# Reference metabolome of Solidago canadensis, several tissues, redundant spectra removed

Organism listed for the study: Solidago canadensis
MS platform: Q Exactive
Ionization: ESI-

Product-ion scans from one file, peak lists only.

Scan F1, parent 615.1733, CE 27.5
- main peaks (over 15%): 93.0336, 173.0452, 305.0886, 615.1723
- other peaks (up to 15%): 55.0177, 59.0126, 61.9872, 67.0179, 71.0127, 83.0127, 85.0285, 87.0078, 96.9592, 109.0288, 111.0443, 119.0496, 137.0239, 155.0345, 191.0559, 211.0765, 306.0923, 327.0883

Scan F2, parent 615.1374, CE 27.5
- main peaks (over 15%): 59.0127, 117.0339, 119.0495, 145.0290, 163.0396, 201.0403, 223.0766, 261.0622, 407.0995
- other peaks (up to 15%): 69.0335, 71.0128, 78.9580, 85.0284, 87.0079, 93.0337, 96.9592, 97.0285, 111.0079, 120.0527, 143.0496, 146.0326, 183.0293, 191.0561, 211.0769, 219.0513, 224.0805, 237.0919, 243.0514, 253.0876, 265.0880, 283.0982, 347.0763, 408.1023, 467.1366, 527.1563, 571.1534

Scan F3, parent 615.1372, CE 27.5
- main peaks (over 15%): 59.0126, 69.0335, 93.0336, 97.0285, 111.0079, 141.0188, 201.0404, 211.0764, 261.0622
- other peaks (up to 15%): 61.9871, 71.0128, 75.0076, 83.0128, 85.0284, 87.0078, 95.0494, 96.9593, 109.0288, 111.0442, 119.0496, 131.0495, 133.0287, 143.0497, 173.0458, 191.0562, 202.0443, 210.0686, 219.0513, 223.0766, 235.0778, 237.0928, 262.0658, 265.0877, 305.0886, 309.0779, 327.0884

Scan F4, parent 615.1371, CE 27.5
- main peaks (over 15%): 59.0126, 69.0335, 93.0336, 111.0080, 119.0495, 141.0188, 143.0496, 191.0559, 201.0403, 211.0766, 237.0925, 261.0620, 265.0876, 309.0775
- other peaks (up to 15%): 71.0127, 83.0129, 85.0286, 87.0076, 96.9592, 97.0286, 109.0287, 115.0029, 117.0340, 121.0287, 145.0291, 145.0864, 163.0396, 173.0452, 223.0769, 235.0768, 243.0511, 262.0657, 307.1401, 327.0883, 359.0624, 571.1447

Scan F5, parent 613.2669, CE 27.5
- main peaks (over 15%): 93.0336, 137.0238
- other peaks (up to 15%): 138.0272, 313.1819

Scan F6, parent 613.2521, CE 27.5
- main peaks (over 15%): 72.9920, 119.0495, 163.0397, 173.1180, 191.0559, 365.1979, 439.1261, 613.2525
- other peaks (up to 15%): 59.0127, 71.0127, 85.0286, 88.9871, 89.0234, 93.0336, 96.9591, 101.0234, 113.0235, 113.0966, 117.0341, 120.0532, 121.0288, 134.0368, 135.0442, 137.0238, 145.0292, 160.0157, 164.0430, 173.0451, 175.0397, 193.0500, 303.1976, 347.1871, 366.2014, 389.1987, 457.1364, 569.2664

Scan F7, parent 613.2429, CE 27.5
- main peaks (over 15%): 78.9579, 96.9687, 233.0950
- other peaks (up to 15%): 59.0126, 133.0287, 134.0368, 135.0446, 161.0239, 179.0347, 234.0983, 241.0512, 256.0753, 271.0981

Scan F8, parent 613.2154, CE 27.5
- main peaks (over 15%): 72.9920, 111.0807, 119.0495, 163.0396, 173.0815, 613.2152
- other peaks (up to 15%): 57.0334, 59.0127, 71.0127, 83.0491, 85.0284, 93.0337, 113.0237, 116.9278, 120.0529, 135.0445, 145.0289, 164.0433, 179.0351, 191.0561, 263.0721, 439.1253, 457.1364

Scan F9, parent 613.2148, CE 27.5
- main peaks (over 15%): 108.0208, 152.0109, 161.0239, 613.2153
- other peaks (up to 15%): 59.0126, 69.0334, 71.0127, 85.0284, 109.0289, 119.0495, 133.0288, 134.0371, 135.0445, 139.1123, 145.0291, 153.0165, 163.0395, 179.0345, 183.1027, 429.1046, 447.1162, 569.1301

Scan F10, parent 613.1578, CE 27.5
- main peaks (over 15%): 59.0127, 78.9579, 95.0493, 96.9687, 134.0367, 139.0395, 193.0504, 213.0556, 233.0950, 241.0509, 256.0746, 271.0981, 281.0310, 343.1194, 387.1096, 553.1368, 613.1498
- other peaks (up to 15%): 71.0127, 93.0337, 98.0001, 109.0288, 111.0446, 117.0338, 121.0289, 145.0291, 146.0368, 147.0447, 149.0603, 159.0444, 178.0266, 242.0545, 243.0512, 257.0783, 272.1019, 295.0637, 369.0977

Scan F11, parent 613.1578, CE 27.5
- main peaks (over 15%): 59.0127, 78.9579, 95.0493, 96.9687, 134.0367, 139.0395, 193.0504, 213.0556, 233.0950, 241.0509, 256.0746, 271.0981, 281.0310, 343.1194, 387.1096, 553.1368, 613.1498
- other peaks (up to 15%): 71.0127, 93.0337, 98.0001, 109.0288, 111.0446, 117.0338, 121.0289, 145.0291, 146.0368, 147.0447, 149.0603, 159.0444, 178.0266, 242.0545, 243.0512, 257.0783, 272.1019, 295.0637, 369.0977

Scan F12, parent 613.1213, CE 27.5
- main peaks (over 15%): 119.0494, 133.0288, 135.0445, 161.0239, 179.0346, 569.1312
- other peaks (up to 15%): 59.0126, 109.0288, 117.0336, 129.0186, 132.0208, 134.0374, 137.0233, 145.0289, 161.0593, 162.0274, 163.0395, 180.0381, 191.0558, 205.0509, 215.0709, 329.0674, 347.1855, 407.0991, 423.0938, 465.1213, 509.1108, 527.1197, 569.2578, 570.1343

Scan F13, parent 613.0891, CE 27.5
- main peaks (over 15%): 96.9591
- other peaks (up to 15%): 79.9563, 135.0445, 161.0239, 179.0346, 191.0558, 353.0885

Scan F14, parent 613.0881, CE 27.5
- main peaks (over 15%): 96.9591
- other peaks (up to 15%): 135.0445, 179.0346, 191.0558, 353.0885

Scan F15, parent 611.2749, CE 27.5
- main peaks (over 15%): 96.9592, 96.9684
- other peaks (up to 15%): 78.9580, 79.9564, 277.2176

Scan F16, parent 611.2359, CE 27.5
- main peaks (over 15%): 59.0126, 71.0127, 73.0284, 83.0129, 96.9592, 101.0235, 113.0236, 191.0557, 345.1714, 363.1824
- other peaks (up to 15%): 69.0335, 71.0492, 83.0492, 85.0285, 88.9872, 89.0233, 93.0339, 109.0287, 119.0339, 123.0811, 125.0238, 131.0344, 133.0286, 135.0446, 143.0344, 149.0457, 152.0112, 161.0241, 161.0447, 173.0453, 177.0189, 213.1279, 259.1344, 301.1819, 317.1771, 346.1752

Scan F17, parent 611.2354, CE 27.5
- main peaks (over 15%): 59.0126, 161.0240, 191.0559, 193.0504
- other peaks (up to 15%): 71.0127, 73.0283, 85.0284, 93.0337, 96.9590, 101.0234, 108.0205, 113.0235, 116.9278, 133.0287, 134.0369, 135.0445, 137.0240, 139.0393, 152.0107, 161.0451, 165.0186, 173.0457, 179.0347, 180.0417, 187.0758, 194.0537, 195.0664, 231.1033, 275.0934, 299.0210, 331.1768, 353.0870, 373.1863, 449.1493

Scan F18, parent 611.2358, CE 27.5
- main peaks (over 15%): 59.0126, 161.0239, 193.0504
- other peaks (up to 15%): 71.0127, 73.0284, 85.0285, 93.0337, 96.9593, 99.0080, 101.0233, 113.0235, 133.0289, 134.0367, 135.0446, 137.0238, 139.0394, 152.0113, 161.0440, 165.0192, 173.0452, 179.0348, 187.0765, 191.0558, 194.0546, 195.0666, 275.0946, 299.0212, 331.1772, 353.0888, 373.1888, 449.1496

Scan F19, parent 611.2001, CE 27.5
- main peaks (over 15%): 108.0208, 116.9278, 152.0110, 191.0559, 429.1049, 611.1989
- other peaks (up to 15%): 59.0126, 61.9871, 71.0127, 72.9920, 73.0283, 85.0285, 87.0078, 89.0234, 93.0336, 99.0078, 99.9249, 101.0234, 109.0291, 113.0237, 117.0186, 117.9282, 135.0444, 137.0238, 137.0966, 153.0187, 163.0395, 165.0186, 173.0454, 179.0342, 195.0662, 353.0882, 419.1138, 447.1143, 449.1458, 588.7849

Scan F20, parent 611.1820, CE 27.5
- main peaks (over 15%): 116.9278
- other peaks (up to 15%): 59.0126, 73.0284, 75.0076, 99.0078, 99.9249, 116.9717, 117.0186, 117.9279

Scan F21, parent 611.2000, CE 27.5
- main peaks (over 15%): 72.9920, 119.0495, 127.0758, 163.0396, 457.1364, 611.1993
- other peaks (up to 15%): 59.0127, 61.9871, 71.0129, 85.0286, 93.0335, 109.0648, 113.0237, 120.0526, 145.0284, 164.0433, 171.0658, 191.0560, 233.0949, 439.1259

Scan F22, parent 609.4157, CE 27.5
- main peaks (over 15%): 121.1015, 171.1024, 275.2024, 293.2132, 315.1949, 609.4153
- other peaks (up to 15%): 59.0126, 71.0127, 93.0335, 95.0493, 172.1055, 173.0454, 183.1388, 191.0559, 207.1002, 231.2122, 276.2052, 277.2183, 278.1138, 294.2168, 316.1985, 329.1746, 359.1846

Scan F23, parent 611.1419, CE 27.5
- main peaks (over 15%): 59.0127, 87.0078, 132.0209, 134.0367, 147.0447, 158.0368, 160.0160, 173.0604, 175.0397, 193.0504, 201.0403, 217.0508, 349.0932, 419.1033, 567.1478
- other peaks (up to 15%): 69.0333, 85.0285, 96.9590, 97.0285, 111.0077, 117.0335, 133.0284, 137.0233, 149.0605, 159.0431, 161.0227, 176.0447, 178.0270, 191.0710, 201.0202, 202.0269, 406.4936, 417.0370, 507.1288, 525.1401, 568.1552

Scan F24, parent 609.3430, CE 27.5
- main peaks (over 15%): 78.9579, 96.9686, 233.0950
- other peaks (up to 15%): 191.0557, 234.0982

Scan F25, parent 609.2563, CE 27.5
- main peaks (over 15%): 133.0288, 135.0445, 161.0239, 609.2563
- other peaks (up to 15%): 59.0126, 71.0127, 89.0234, 99.0078, 101.0234, 162.0273, 179.0345

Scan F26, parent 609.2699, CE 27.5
- main peaks (over 15%): 78.9579, 113.0964, 152.9953, 241.0121, 293.2130, 609.2690
- other peaks (up to 15%): 57.0334, 59.0126, 61.9871, 79.9563, 80.9643, 96.9686, 139.1125, 161.0241, 167.1076, 171.0059, 179.1075, 191.0560, 195.1387, 223.0014, 249.2232, 294.2160, 300.0283, 315.0497, 523.1834

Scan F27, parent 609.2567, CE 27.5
- main peaks (over 15%): 133.0288, 135.0445, 161.0238, 179.0346, 609.2562
- other peaks (up to 15%): 59.0126, 71.0127, 89.0235, 113.0238, 134.0370, 136.0477, 162.0271, 180.0378

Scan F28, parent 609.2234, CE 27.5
- main peaks (over 15%): 96.9592
- other peaks (up to 15%): 78.9579, 79.9563

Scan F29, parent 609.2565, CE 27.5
- main peaks (over 15%): 133.0288, 135.0445, 161.0239, 179.0346, 609.2562
- other peaks (up to 15%): 59.0126, 71.0127, 89.0234, 101.0235, 134.0374, 162.0272

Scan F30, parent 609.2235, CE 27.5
- main peaks (over 15%): 96.9591
- other peaks (up to 15%): 78.9579, 79.9562

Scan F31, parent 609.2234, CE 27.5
- main peaks (over 15%): 96.9591
- other peaks (up to 15%): 79.9563

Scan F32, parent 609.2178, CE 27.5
- main peaks (over 15%): 78.9579, 96.9686, 267.1007
- other peaks (up to 15%): 191.0558, 268.1040

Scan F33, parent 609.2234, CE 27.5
- main peaks (over 15%): 96.9592
- other peaks (up to 15%): 78.9580, 79.9562

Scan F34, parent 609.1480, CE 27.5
- main peaks (over 15%): 108.0208, 135.0446, 152.0110, 447.1153, 609.1473
- other peaks (up to 15%): 59.0127, 71.0127, 73.0283, 85.0284, 99.0078, 101.0235, 109.0289, 113.0235, 133.0289, 134.0371, 151.0395, 153.0184, 161.0240, 161.0442, 163.0396, 179.0346, 191.0561, 315.0722, 448.1179

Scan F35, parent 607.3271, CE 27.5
- main peaks (over 15%): 78.9579, 96.9687, 233.0950
- other peaks (up to 15%): 119.0494, 163.0397, 167.0344, 234.0983

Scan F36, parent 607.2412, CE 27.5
- main peaks (over 15%): 133.0288, 161.0239, 607.2410
- other peaks (up to 15%): 59.0126, 71.0127, 73.0284, 85.0284, 89.0234, 101.0235, 135.0445, 162.0273, 179.0347, 179.1073

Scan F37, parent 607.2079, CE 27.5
- main peaks (over 15%): 96.9592
- other peaks (up to 15%): 59.0126, 78.9580, 79.9563

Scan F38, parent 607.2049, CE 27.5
- main peaks (over 15%): 59.0126, 71.0127, 73.0284, 78.9579, 96.9593, 96.9686, 101.0235, 233.0949, 341.1393
- other peaks (up to 15%): 70.0930, 70.0965, 83.0128, 85.0283, 89.0235, 113.0236, 119.0342, 133.0291, 134.0373, 135.0443, 143.0344, 145.0286, 149.0447, 160.0528, 161.0238, 161.0447, 179.0340, 189.0564, 190.0629, 191.0558, 193.0505, 205.0870, 234.0985, 296.1055, 341.1025, 503.1935, 547.2757

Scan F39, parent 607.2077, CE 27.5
- main peaks (over 15%): 96.9592
- other peaks (up to 15%): 78.9579, 79.9563

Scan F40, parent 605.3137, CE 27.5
- main peaks (over 15%): 78.9580, 96.9687, 233.0951
- other peaks (up to 15%): 59.0127, 119.0495, 163.0398, 191.0560, 234.0983, 459.1418, 503.2518
